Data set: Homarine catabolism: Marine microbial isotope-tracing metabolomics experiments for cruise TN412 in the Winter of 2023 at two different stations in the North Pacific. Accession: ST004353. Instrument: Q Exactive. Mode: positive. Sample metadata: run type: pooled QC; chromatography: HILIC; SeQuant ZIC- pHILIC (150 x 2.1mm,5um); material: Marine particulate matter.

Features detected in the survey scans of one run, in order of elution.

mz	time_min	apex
166.103	10.36	3.4e4
113.109	10.37	1.1e5
168.109	10.37	8.3e4
151.083	10.37	6.0e4
144.065	10.37	4.9e4
163.110	10.37	4.4e4
223.096	10.37	3.8e4
166.109	10.37	3.6e4
261.144	10.37	3.0e4
233.124	10.39	1.3e5
163.092	10.39	1.2e5
161.092	10.39	8.5e4
200.962	10.39	6.4e4
216.095	10.39	5.1e4
112.062	10.39	4.9e4
168.103	10.39	4.1e4
139.050	10.39	3.3e4
96.056	10.39	3.1e4
136.047	10.40	2.3e5
198.965	10.40	8.9e4
107.071	10.40	5.7e4
149.082	10.40	4.3e4
128.057	10.40	3.8e4
138.066	10.40	3.5e4
720.980	10.40	3.1e4
63.027	10.42	1.2e5
131.118	10.42	4.3e4
87.045	10.42	3.7e4
161.136	10.43	4.0e4
96.045	10.43	3.2e4
146.058	10.45	1.3e5
177.055	10.45	5.2e4
159.076	10.46	4.1e4
113.109	10.48	1.1e5
148.097	10.48	1.1e5
144.102	10.48	7.7e4
191.074	10.49	1.2e5
182.059	10.49	9.2e4
270.148	10.49	4.9e4
152.047	10.49	3.8e4
130.063	10.51	1.1e5
94.546	10.51	6.6e4
173.916	10.51	3.2e4
712.032	10.51	3.1e4
100.040	10.53	9.1e4
174.112	10.53	6.4e4
127.087	10.53	3.4e4
201.052	10.54	8.9e4
93.022	10.54	5.0e4
364.552	10.54	3.3e4
112.420	10.54	3.0e4
141.000	10.56	2.3e5
182.094	10.56	2.2e5
112.175	10.56	4.1e4
185.128	10.56	3.9e4
126.066	10.56	3.7e4
157.026	10.56	3.6e4
159.065	10.56	3.5e4
164.136	10.56	3.1e4
89.060	10.56	3.0e4
105.045	10.56	3.0e4
127.016	10.57	3.2e4
237.146	10.59	2.0e5
178.123	10.59	1.0e5
716.542	10.59	4.5e4
112.051	10.59	4.1e4
133.061	10.59	3.6e4
155.981	10.59	3.0e4
714.028	10.60	1.3e5
195.010	10.60	3.0e4
189.076	10.62	2.5e5
141.000	10.62	2.4e5
147.113	10.62	3.6e4
111.806	10.62	3.3e4
165.113	10.62	2.9e4
113.109	10.63	1.1e5
724.013	10.63	6.8e4
135.102	10.63	5.5e4
168.069	10.63	3.2e4
228.232	10.63	3.2e4
223.063	10.65	7.5e4
91.030	10.65	6.4e4
94.546	10.65	6.0e4
220.118	10.65	4.3e4
149.027	10.65	3.6e4
347.000	10.65	3.4e4
165.058	10.66	9.0e4
345.003	10.66	8.3e4
175.108	10.66	5.5e4
187.108	10.66	3.7e4
166.053	10.68	2.8e5
158.118	10.70	4.2e4
279.159	10.71	3.0e4
341.008	10.73	5.5e4
343.005	10.74	9.0e4
99.532	10.76	3.2e4
193.089	10.77	8.2e4
94.546	10.77	5.0e4
60.058	10.77	3.4e4
176.092	10.79	1.1e5
